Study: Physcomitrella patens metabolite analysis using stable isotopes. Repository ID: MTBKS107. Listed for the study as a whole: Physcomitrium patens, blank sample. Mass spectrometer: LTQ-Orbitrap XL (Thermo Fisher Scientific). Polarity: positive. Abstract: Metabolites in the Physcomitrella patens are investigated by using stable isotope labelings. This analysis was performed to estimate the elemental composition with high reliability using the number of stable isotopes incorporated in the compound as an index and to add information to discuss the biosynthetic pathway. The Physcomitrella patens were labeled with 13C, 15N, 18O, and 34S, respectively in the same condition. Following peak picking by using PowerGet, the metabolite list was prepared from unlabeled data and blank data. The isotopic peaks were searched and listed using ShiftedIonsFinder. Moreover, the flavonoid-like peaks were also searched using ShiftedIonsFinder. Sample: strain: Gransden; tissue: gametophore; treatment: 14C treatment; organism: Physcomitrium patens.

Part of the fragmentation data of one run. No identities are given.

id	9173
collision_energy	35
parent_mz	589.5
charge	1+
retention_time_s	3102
311.3(3)
313.4(3)
333.3(2)
335.3(3)
337.3(2)
463.4(2)
473.4(2)
477.4(8)
479.4(5)
491.4(10)
495.4(2)
496.5(5)
497.6(24)
505.5(8)
515.4(11)
533.4(3)
553.6(5)
571.4(100)

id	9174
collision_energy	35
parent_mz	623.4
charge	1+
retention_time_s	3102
223.2(8)
354.4(9)
355.4(8)
356.4(17)
367.4(5)
435.4(6)
528.5(6)
529.2(26)
530.3(51)
531.4(40)
541.5(6)
542.4(24)
543.4(15)
563.4(15)
587.5(18)
591.1(6)
604.7(50)
605.4(100)

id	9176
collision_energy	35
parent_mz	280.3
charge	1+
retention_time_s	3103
128.2(3)
135.1(3)
142.2(3)
149.2(4)
151.2(3)
156.1(4)
163.1(3)
165.1(5)
170.2(4)
179.2(4)
182.1(3)
184.2(4)
189.3(3)
210.1(3)
245.2(54)
246.3(7)
263.2(100)
264.2(17)

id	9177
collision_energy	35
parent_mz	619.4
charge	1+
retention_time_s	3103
221.2(7)
222.2(8)
223.2(7)
354.3(13)
355.4(7)
527.4(27)
528.4(54)
529.4(53)
540.3(14)
541.4(22)
547.5(10)
561.3(36)
562.4(11)
585.6(18)
589.1(6)
593.3(11)
602.4(44)
603.5(100)

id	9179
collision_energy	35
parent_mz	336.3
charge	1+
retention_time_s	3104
163.2(2)
165.3(2)
175.2(3)
184.3(4)
198.3(5)
210.3(2)
212.2(6)
224.3(3)
226.2(6)
235.2(3)
238.3(5)
240.3(6)
252.3(6)
254.2(3)
266.2(4)
280.3(4)
301.2(44)
319.2(100)

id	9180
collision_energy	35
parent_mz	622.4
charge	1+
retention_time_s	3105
222.2(6)
223.3(8)
354.2(6)
355.3(9)
474.2(6)
528.5(21)
529.5(40)
530.4(44)
540.3(7)
541.4(22)
542.3(19)
562.3(16)
563.2(9)
586.4(19)
594.1(6)
603.6(27)
604.4(100)
605.4(6)

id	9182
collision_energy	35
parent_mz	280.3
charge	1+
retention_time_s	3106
121.1(2)
128.2(3)
135.2(2)
142.3(3)
149.3(3)
156.2(4)
161.2(2)
165.2(4)
170.2(3)
179.2(3)
182.2(2)
184.2(4)
198.2(3)
210.3(2)
245.2(48)
246.2(9)
263.2(100)
264.3(15)

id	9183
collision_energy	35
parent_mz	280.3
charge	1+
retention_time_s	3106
128.1(2)
150.2(2)
152.2(2)
164.3(2)
165.2(2)
166.1(2)
171.2(2)
180.3(2)
183.2(2)
185.2(2)
190.2(2)
211.3(2)
225.2(2)
245.3(3)
246.3(55)
263.4(10)
264.2(100)
265.1(5)

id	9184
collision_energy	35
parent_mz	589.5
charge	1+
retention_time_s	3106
259.3(3)
311.3(4)
313.3(7)
333.4(3)
335.3(3)
337.5(2)
403.4(2)
463.4(3)
477.4(7)
479.4(6)
491.4(12)
497.4(32)
505.5(7)
515.4(11)
519.5(3)
533.6(2)
553.5(6)
571.4(100)

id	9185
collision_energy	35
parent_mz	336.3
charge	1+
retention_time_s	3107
135.2(3)
142.2(2)
177.2(2)
184.1(5)
198.2(4)
212.3(4)
221.2(3)
224.3(3)
226.3(6)
238.2(5)
240.2(7)
252.3(4)
254.4(4)
266.3(3)
277.3(3)
280.3(4)
301.2(45)
319.3(100)

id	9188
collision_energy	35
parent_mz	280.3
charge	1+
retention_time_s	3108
128.2(3)
135.2(3)
142.2(3)
149.2(4)
151.1(3)
156.1(3)
165.3(3)
170.1(4)
179.2(3)
182.2(2)
184.3(4)
189.2(2)
196.3(2)
198.2(3)
245.3(50)
246.2(8)
263.2(100)
264.2(14)

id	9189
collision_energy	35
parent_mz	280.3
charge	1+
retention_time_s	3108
136.2(2)
142.2(2)
149.2(2)
150.2(2)
164.1(2)
166.2(3)
176.2(2)
180.2(2)
184.3(2)
185.3(2)
190.1(2)
211.2(2)
222.2(2)
245.2(2)
246.3(58)
263.4(13)
264.2(100)
265.1(6)

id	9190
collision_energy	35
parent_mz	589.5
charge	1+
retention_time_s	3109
261.2(3)
311.4(4)
313.4(8)
333.3(4)
335.3(3)
337.3(3)
403.4(4)
477.4(9)
479.4(4)
491.5(11)
497.4(27)
505.5(6)
515.5(11)
519.4(3)
531.5(3)
533.6(3)
553.5(7)
571.4(100)

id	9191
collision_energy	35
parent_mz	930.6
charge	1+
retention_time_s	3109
431.4(5)
505.4(3)
553.6(4)
571.5(27)
589.5(100)
605.3(3)
634.4(3)
643.4(3)
681.0(3)
715.6(6)
733.5(15)
785.8(4)
789.3(4)
871.7(4)
893.9(5)
896.8(3)
911.7(11)
912.4(9)

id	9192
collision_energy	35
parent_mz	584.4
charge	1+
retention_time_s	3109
207.2(9)
221.2(19)
299.3(10)
352.2(15)
371.3(37)
376.3(9)
389.3(8)
391.3(8)
412.4(7)
438.3(17)
491.6(20)
492.3(100)
504.5(54)
548.4(17)
565.6(20)
566.5(99)
567.3(14)
569.6(8)

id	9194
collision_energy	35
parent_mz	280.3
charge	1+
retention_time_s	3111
95.1(2)
128.2(3)
135.2(3)
142.2(3)
149.2(4)
156.1(4)
165.2(6)
170.2(4)
175.2(3)
179.2(4)
182.3(3)
184.2(4)
189.2(3)
198.3(3)
245.2(49)
246.4(9)
263.1(100)
264.3(18)

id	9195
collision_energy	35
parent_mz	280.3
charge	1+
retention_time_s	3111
109.0(2)
134.1(2)
136.2(2)
150.3(2)
165.2(2)
166.1(3)
171.3(2)
180.3(2)
183.1(2)
185.2(3)
190.1(3)
199.2(2)
211.3(2)
225.3(2)
246.2(55)
263.4(11)
264.3(100)
265.2(5)

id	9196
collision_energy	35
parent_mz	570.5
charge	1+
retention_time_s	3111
177.1(2)
221.0(2)
265.1(2)
283.1(2)
327.2(2)
353.0(1)
371.2(100)
552.4(7)
553.1(22)

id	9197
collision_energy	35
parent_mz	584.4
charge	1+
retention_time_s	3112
207.2(8)
221.1(22)
223.2(8)
283.2(8)
325.1(12)
352.3(16)
371.1(44)
412.1(9)
438.5(17)
446.2(9)
491.5(17)
492.4(67)
504.5(50)
548.4(17)
553.0(9)
565.6(22)
566.5(100)
567.4(10)

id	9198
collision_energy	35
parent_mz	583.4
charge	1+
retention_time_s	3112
195.1(7)
209.2(9)
221.2(17)
233.2(6)
277.2(6)
345.3(6)
375.2(7)
377.3(6)
379.4(6)
385.5(6)
425.5(8)
443.3(10)
445.4(6)
491.4(46)
509.4(8)
547.5(10)
565.3(100)
566.2(6)

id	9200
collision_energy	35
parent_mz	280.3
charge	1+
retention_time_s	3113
121.0(3)
128.2(3)
135.2(3)
149.2(4)
156.0(4)
163.3(3)
165.1(5)
170.3(4)
175.2(3)
179.2(4)
182.2(3)
184.2(4)
189.2(3)
210.3(3)
245.2(50)
246.2(10)
263.2(100)
264.2(17)

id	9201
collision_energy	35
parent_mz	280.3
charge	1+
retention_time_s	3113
123.1(3)
134.1(3)
150.1(2)
152.1(2)
157.3(3)
166.2(4)
179.3(2)
180.3(3)
183.2(3)
185.1(3)
190.3(2)
210.2(3)
211.2(4)
222.2(2)
246.2(59)
263.4(16)
264.3(100)
265.2(10)

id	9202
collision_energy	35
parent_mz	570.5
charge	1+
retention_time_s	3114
177.1(2)
221.2(1)
265.1(2)
283.2(2)
327.2(2)
353.3(1)
371.2(100)
552.4(6)
553.0(22)

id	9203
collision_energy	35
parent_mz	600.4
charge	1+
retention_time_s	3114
209.2(6)
221.2(10)
222.2(13)
287.3(6)
293.3(6)
300.4(9)
366.3(7)
375.2(6)
377.2(6)
393.6(7)
394.4(6)
492.3(12)
509.4(20)
510.4(32)
565.9(6)
566.6(23)
583.6(22)
584.4(100)

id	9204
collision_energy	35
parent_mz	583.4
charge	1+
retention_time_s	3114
181.1(4)
187.2(5)
207.3(4)
221.2(12)
223.0(6)
235.1(4)
345.4(4)
357.4(5)
379.3(4)
385.5(4)
403.4(4)
409.5(4)
443.3(6)
445.4(5)
491.4(46)
547.4(11)
565.3(100)
566.3(9)

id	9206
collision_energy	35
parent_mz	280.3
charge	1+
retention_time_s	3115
128.1(3)
135.1(3)
149.2(4)
151.1(2)
156.2(3)
165.2(4)
170.1(4)
175.2(3)
179.2(3)
182.2(4)
184.2(4)
189.3(3)
196.1(3)
224.2(2)
245.2(52)
246.2(8)
263.3(100)
264.3(14)

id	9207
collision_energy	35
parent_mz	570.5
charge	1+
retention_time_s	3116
177.1(2)
221.2(2)
265.2(1)
283.3(2)
327.1(3)
353.2(2)
371.2(100)
419.2(1)
552.3(4)
553.0(27)

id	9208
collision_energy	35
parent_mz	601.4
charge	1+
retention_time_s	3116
181.1(6)
199.3(6)
221.2(21)
279.2(5)
284.7(5)
293.3(9)
359.4(6)
363.3(6)
364.4(5)
393.4(11)
445.4(8)
491.5(13)
508.9(22)
509.5(36)
547.5(6)
565.4(28)
582.8(15)
583.5(100)

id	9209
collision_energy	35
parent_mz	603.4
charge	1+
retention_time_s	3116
220.9(11)
222.3(11)
223.3(4)
287.2(4)
288.2(5)
289.4(6)
395.3(5)
433.6(5)
492.2(6)
493.3(6)
509.3(5)
510.4(23)
511.4(36)
529.0(5)
566.7(5)
567.5(23)
584.6(33)
585.5(100)

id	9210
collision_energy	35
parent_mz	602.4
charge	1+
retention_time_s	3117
209.0(7)
221.2(19)
222.3(7)
234.9(7)
286.4(6)
293.3(8)
366.3(7)
393.3(9)
394.5(5)
421.3(6)
444.3(6)
492.4(18)
509.4(20)
510.4(42)
555.9(5)
566.5(28)
583.8(36)
584.4(100)

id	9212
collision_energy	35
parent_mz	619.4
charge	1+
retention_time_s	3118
222.2(23)
353.3(21)
354.4(20)
473.5(30)
474.3(24)
526.4(28)
527.4(89)
528.4(83)
529.3(53)
539.3(39)
540.4(91)
541.4(46)
584.5(23)
601.5(72)
602.3(100)
603.3(96)
604.5(26)
619.5(33)

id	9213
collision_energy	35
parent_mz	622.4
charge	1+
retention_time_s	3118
223.1(7)
224.2(6)
225.2(7)
353.4(7)
355.2(8)
366.4(6)
527.2(8)
528.5(33)
529.4(55)
530.4(41)
541.3(18)
542.5(25)
562.3(14)
568.2(6)
586.6(16)
603.3(32)
604.3(100)
605.4(6)

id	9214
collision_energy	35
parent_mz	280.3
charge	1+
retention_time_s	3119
128.2(3)
142.1(3)
149.1(4)
151.2(3)
156.2(3)
165.1(4)
170.2(3)
175.2(3)
179.2(3)
182.2(6)
184.2(5)
189.3(3)
210.1(4)
224.3(3)
245.3(54)
262.5(12)
263.2(100)
265.1(6)

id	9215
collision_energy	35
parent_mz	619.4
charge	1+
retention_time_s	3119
221.2(10)
222.2(13)
223.2(12)
353.3(18)
354.3(10)
473.3(10)
526.4(17)
527.4(84)
528.4(78)
539.3(21)
540.5(34)
560.7(10)
561.4(31)
583.5(10)
584.5(22)
601.6(41)
602.4(100)
619.5(42)

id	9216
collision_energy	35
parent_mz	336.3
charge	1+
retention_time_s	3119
135.2(3)
156.1(3)
184.1(4)
198.2(3)
205.2(3)
212.3(4)
224.3(3)
226.3(6)
235.3(3)
238.3(4)
240.2(7)
252.3(3)
254.3(4)
266.3(4)
280.3(5)
301.4(43)
318.7(13)
319.4(100)

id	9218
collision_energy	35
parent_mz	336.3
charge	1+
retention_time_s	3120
170.3(4)
184.3(5)
198.3(5)
205.2(3)
207.3(3)
212.2(6)
226.2(6)
238.3(4)
240.3(7)
252.3(5)
254.2(4)
266.2(4)
280.2(5)
301.3(41)
302.3(8)
317.4(3)
319.3(100)
320.4(17)

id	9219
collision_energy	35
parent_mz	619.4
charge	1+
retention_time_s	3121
221.4(12)
223.3(9)
226.4(14)
353.1(21)
354.4(18)
526.7(14)
527.4(34)
528.3(97)
529.4(97)
540.3(20)
541.4(49)
561.3(36)
562.4(14)
584.4(11)
585.5(27)
593.4(11)
602.5(52)
603.4(100)

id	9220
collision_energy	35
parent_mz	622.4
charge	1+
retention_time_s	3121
222.3(7)
223.2(10)
354.3(11)
355.3(11)
366.9(9)
474.5(7)
527.2(10)
528.5(39)
529.3(57)
530.4(51)
541.4(21)
542.4(32)
548.5(8)
562.5(17)
563.4(14)
586.4(22)
603.5(43)
604.5(100)

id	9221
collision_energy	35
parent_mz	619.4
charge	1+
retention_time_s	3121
221.2(13)
222.2(14)
225.1(9)
353.3(16)
354.3(12)
366.4(8)
525.8(10)
526.6(31)
527.4(72)
528.4(97)
539.3(9)
540.4(23)
561.3(29)
583.7(12)
584.4(17)
601.5(68)
602.5(100)
619.5(41)

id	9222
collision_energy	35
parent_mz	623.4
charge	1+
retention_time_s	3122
223.1(5)
313.3(5)
355.3(7)
356.2(5)
367.2(4)
476.5(5)
528.4(5)
529.3(19)
530.4(33)
531.5(26)
541.5(8)
542.4(13)
543.4(13)
552.5(4)
563.4(6)
587.3(12)
604.5(17)
605.3(100)

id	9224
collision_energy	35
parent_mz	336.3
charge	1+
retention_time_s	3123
156.2(3)
170.2(3)
184.2(4)
198.2(4)
210.2(3)
212.2(6)
224.3(4)
226.3(4)
238.3(5)
240.3(7)
252.3(4)
254.4(4)
266.2(6)
280.4(3)
301.3(41)
302.4(7)
319.3(100)
320.3(19)

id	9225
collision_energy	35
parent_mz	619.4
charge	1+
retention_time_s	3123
222.2(16)
223.2(10)
226.2(9)
353.4(12)
354.3(18)
355.4(7)
434.3(8)
527.4(45)
528.4(81)
529.4(80)
540.4(19)
541.5(22)
561.2(33)
562.4(12)
584.7(11)
585.5(18)
602.4(57)
603.5(100)

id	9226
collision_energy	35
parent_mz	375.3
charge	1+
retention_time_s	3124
121.2(42)
146.1(55)
159.2(40)
187.1(43)
188.2(80)
189.2(49)
195.1(51)
224.2(40)
225.2(40)
254.2(44)
255.2(50)
267.3(53)
284.4(46)
317.3(41)
321.4(40)
349.4(61)
358.4(46)
359.3(100)

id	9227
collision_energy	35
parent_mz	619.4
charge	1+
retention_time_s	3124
221.1(13)
222.2(13)
225.2(8)
353.4(18)
354.4(13)
392.4(8)
474.3(7)
526.4(34)
527.4(88)
528.4(89)
539.6(20)
540.5(31)
561.4(19)
583.6(9)
584.4(18)
601.6(77)
602.5(100)
619.5(44)

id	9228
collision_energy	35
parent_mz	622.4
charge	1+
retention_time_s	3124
222.2(8)
223.3(9)
353.4(9)
354.3(13)
355.3(10)
366.5(6)
528.3(39)
529.3(65)
530.5(53)
541.4(19)
542.4(20)
562.4(9)
563.3(11)
585.4(9)
586.5(23)
603.5(45)
604.4(100)
605.3(9)

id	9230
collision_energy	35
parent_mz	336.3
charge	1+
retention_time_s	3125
170.1(3)
184.3(5)
198.1(5)
212.3(5)
221.2(3)
224.2(3)
226.2(7)
235.2(4)
238.3(5)
240.2(8)
252.3(4)
266.3(5)
280.3(4)
301.3(41)
302.3(9)
318.7(9)
319.3(100)
320.3(19)

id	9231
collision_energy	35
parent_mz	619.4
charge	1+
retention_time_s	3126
222.2(12)
223.2(11)
225.3(8)
227.2(8)
353.4(13)
354.2(17)
526.6(9)
527.5(53)
528.4(77)
529.4(79)
540.3(32)
541.4(41)
561.4(29)
562.3(12)
584.4(11)
585.4(27)
602.5(61)
603.4(100)

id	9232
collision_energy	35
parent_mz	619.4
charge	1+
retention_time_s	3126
221.2(10)
222.2(8)
223.1(7)
353.4(11)
354.3(7)
474.3(6)
526.4(14)
527.4(69)
528.4(72)
539.4(13)
540.3(24)
561.3(17)
566.3(6)
583.4(8)
584.5(14)
601.4(32)
602.4(100)
619.5(46)

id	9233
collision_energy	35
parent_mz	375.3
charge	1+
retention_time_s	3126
121.1(38)
145.1(38)
157.2(31)
187.1(89)
188.1(64)
224.2(46)
236.3(32)
253.2(45)
254.2(64)
266.2(49)
267.2(35)
280.3(41)
284.3(40)
316.3(32)
317.2(33)
320.3(33)
348.3(63)
358.3(100)

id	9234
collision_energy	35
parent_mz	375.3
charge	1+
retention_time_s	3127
122.1(37)
145.1(36)
158.2(41)
159.2(33)
187.1(48)
188.2(65)
189.2(34)
195.2(55)
224.3(51)
253.5(32)
254.3(53)
255.2(58)
266.3(37)
267.3(39)
281.2(34)
321.2(36)
349.4(66)
359.3(100)

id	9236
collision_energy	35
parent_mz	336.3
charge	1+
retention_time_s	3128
170.2(4)
184.3(4)
189.1(3)
198.3(6)
212.2(6)
221.3(4)
224.3(3)
226.2(7)
238.3(5)
240.3(8)
252.1(5)
254.3(4)
266.2(4)
280.4(5)
301.3(40)
302.4(11)
319.3(100)
320.4(19)

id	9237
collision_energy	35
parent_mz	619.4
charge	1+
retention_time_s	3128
222.2(11)
226.2(8)
353.3(9)
354.3(10)
473.4(7)
474.4(9)
475.4(9)
527.6(37)
528.5(65)
529.4(68)
539.6(9)
540.6(30)
541.5(37)
561.4(26)
562.4(12)
585.5(22)
602.5(29)
603.4(100)

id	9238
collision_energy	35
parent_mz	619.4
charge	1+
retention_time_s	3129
221.2(7)
222.3(9)
223.5(7)
353.2(14)
354.3(7)
473.1(6)
526.4(22)
527.4(54)
528.4(76)
539.2(13)
540.4(31)
561.4(13)
562.4(6)
583.6(10)
584.5(15)
601.4(37)
602.4(100)
619.5(40)

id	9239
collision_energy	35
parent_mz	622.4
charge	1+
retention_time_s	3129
222.2(11)
223.3(8)
353.3(7)
354.4(14)
475.4(9)
527.5(9)
528.4(24)
529.4(48)
530.4(45)
540.5(10)
541.5(24)
542.4(34)
563.5(7)
586.4(19)
591.5(8)
603.7(29)
604.4(100)
605.3(12)

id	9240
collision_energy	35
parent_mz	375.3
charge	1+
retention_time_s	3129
121.1(31)
122.1(37)
133.1(28)
146.2(30)
176.2(27)
187.1(34)
188.2(64)
189.1(25)
195.2(55)
224.3(31)
225.2(31)
239.3(26)
254.2(34)
255.3(32)
267.3(37)
321.3(32)
349.4(52)
359.3(100)

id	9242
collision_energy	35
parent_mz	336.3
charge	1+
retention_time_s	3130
121.1(3)
163.2(3)
170.2(3)
184.1(4)
189.3(3)
212.3(5)
224.4(3)
226.3(6)
238.3(5)
240.3(6)
252.3(4)
254.3(5)
266.3(4)
280.3(4)
301.3(40)
302.4(9)
319.3(100)
320.4(18)

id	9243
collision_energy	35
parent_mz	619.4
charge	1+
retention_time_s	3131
222.0(10)
223.1(13)
353.4(12)
354.4(13)
355.4(7)
475.2(7)
526.6(10)
527.5(35)
528.3(59)
529.4(55)
540.3(11)
541.4(26)
561.3(26)
562.4(7)
585.5(20)
593.3(9)
602.4(40)
603.4(100)

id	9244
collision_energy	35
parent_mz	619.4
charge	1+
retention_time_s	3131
222.1(8)
225.1(7)
353.3(10)
354.3(14)
473.3(9)
474.3(7)
525.5(8)
526.4(15)
527.4(58)
528.4(73)
539.3(18)
540.3(30)
560.8(9)
561.5(21)
584.3(18)
601.4(31)
602.4(100)
619.5(47)

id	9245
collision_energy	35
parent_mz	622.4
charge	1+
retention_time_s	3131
222.3(10)
354.5(17)
355.3(15)
475.5(12)
527.4(9)
528.3(13)
529.4(55)
530.4(47)
540.5(13)
541.3(20)
542.4(40)
562.2(22)
585.6(8)
586.4(24)
594.3(10)
603.8(55)
604.5(100)
605.3(15)

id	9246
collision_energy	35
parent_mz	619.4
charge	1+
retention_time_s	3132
221.1(8)
222.2(8)
225.2(7)
325.4(6)
352.2(10)
353.3(14)
437.4(7)
473.4(6)
525.3(10)
526.4(52)
527.4(74)
538.2(10)
539.4(36)
577.4(13)
583.5(25)
600.6(45)
601.4(100)
619.6(30)
